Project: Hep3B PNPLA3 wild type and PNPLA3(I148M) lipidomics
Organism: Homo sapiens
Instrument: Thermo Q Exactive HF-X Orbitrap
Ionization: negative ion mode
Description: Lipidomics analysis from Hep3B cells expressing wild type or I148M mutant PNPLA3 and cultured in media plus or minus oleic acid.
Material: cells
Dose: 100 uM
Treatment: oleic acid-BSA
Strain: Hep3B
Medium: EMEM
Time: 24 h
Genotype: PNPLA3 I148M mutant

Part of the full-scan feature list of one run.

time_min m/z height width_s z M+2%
21.07 265.951 5.4e4 19 - -
21.09 1007.830 3.9e4 4 1 -
21.10 981.814 8.0e4 4 - -
21.10 429.151 5.2e4 12 - -
21.12 947.784 8.1e4 5 1 54
21.12 268.954 4.2e4 11 - -
21.12 932.863 3.9e4 5 - -
21.13 225.007 8.7e4 10 - -
21.13 215.005 6.6e4 11 - -
21.15 299.026 3.9e4 10 - -
21.18 983.828 6.2e4 7 1 26
21.18 921.769 4.0e4 5 - -
21.19 248.936 5.5e4 12 - -
21.21 905.782 3.2e5 4 1 24
21.21 922.773 3.8e4 5 1 -
21.21 251.092 3.6e4 15 - -
21.22 387.102 4.2e4 13 - -
21.24 248.975 1.4e5 9 - -
21.24 879.766 5.3e4 4 - -
21.24 371.901 5.0e4 8 - -
21.25 216.879 9.4e4 14 - -
21.25 394.892 3.7e4 13 - -
21.26 378.918 2.8e5 11 - -
21.26 400.909 1.5e5 14 - -
21.26 249.036 1.3e5 7 - -
21.26 230.931 6.4e4 30 - -
21.26 407.169 6.2e4 29 - -
21.26 368.889 4.3e4 11 - -
21.28 238.932 1.9e5 12 - -
21.28 1035.861 4.9e4 5 - -
21.29 306.919 1.9e5 12 - -
21.29 374.907 1.6e5 17 - -
21.29 446.906 1.5e5 31 - -
21.29 514.893 1.1e5 18 - -
21.29 488.893 4.2e4 19 - -
21.29 650.869 3.7e4 9 - -
21.29 324.968 3.6e4 12 - -
21.31 222.878 1.8e5 27 - -
21.31 468.896 1.1e5 19 - -
21.31 436.949 1.0e5 82 - -
21.31 460.943 4.7e4 14 - -
21.31 530.868 4.0e4 8 - -
21.31 464.955 4.0e4 29 - -
21.31 203.941 3.8e4 21 - -
21.32 442.894 1.4e5 14 - -
21.32 510.881 9.4e4 15 - -
21.32 604.872 7.5e4 8 - -
21.32 401.925 6.7e4 11 - -
21.32 376.904 6.1e4 18 - -
21.32 444.891 5.1e4 14 - -
21.32 597.547 4.0e4 13 - -
21.32 624.868 3.7e4 15 - -
21.32 458.868 3.7e4 14 - -
21.34 582.881 6.8e4 15 - -
21.34 296.893 6.1e4 16 - -
21.35 588.898 1.9e5 14 - -
21.35 709.646 1.6e5 31 - -
21.35 572.924 8.0e4 12 - -
21.35 748.619 4.6e4 32 - -
21.35 532.942 4.1e4 11 - -
21.35 526.855 3.8e4 14 - -
21.37 504.937 2.9e5 12 1 -
21.37 536.884 2.0e5 15 - -
21.37 250.109 9.6e4 7 - -
21.37 247.820 9.2e4 7 - -
21.37 727.600 7.5e4 13 - -
21.37 556.881 5.3e4 11 - -
21.37 672.860 4.9e4 12 - -
21.37 569.515 4.7e4 25 - -
21.37 436.877 3.9e4 15 - -
21.37 280.898 3.7e4 27 - -
21.37 1007.897 3.7e4 30 - -
21.38 656.885 2.0e5 13 1 -
21.38 727.648 7.2e4 31 - -
21.38 695.655 6.1e4 13 - -
21.38 410.952 5.5e4 10 - -
21.38 241.996 4.9e4 19 - -
21.38 473.283 4.5e4 24 - -
21.38 326.188 4.0e4 16 - -
21.40 606.948 7.3e4 15 - -
21.40 612.564 6.2e4 22 - -
21.40 469.913 5.0e4 16 - -
21.41 244.901 9.5e4 33 - -
21.41 710.650 8.2e4 31 - -
21.41 234.929 7.4e4 29 - -
21.41 640.912 4.3e4 12 - -
21.41 364.879 3.9e4 13 - -
21.43 813.598 2.6e5 10 1 -
21.43 274.977 1.6e5 12 - -
21.43 797.603 1.5e5 9 1 21
21.43 609.559 1.0e5 29 - -
21.43 793.629 9.5e4 9 1 -
21.43 204.940 8.6e4 32 - -
21.43 859.588 7.0e4 8 1 -
21.43 715.613 6.7e4 12 1 -
21.43 248.932 5.3e4 19 - -
21.44 735.582 1.9e5 14 1 -
21.44 762.601 1.2e5 12 1 -
21.44 719.587 6.8e4 13 - -
21.44 646.857 5.7e4 9 - -
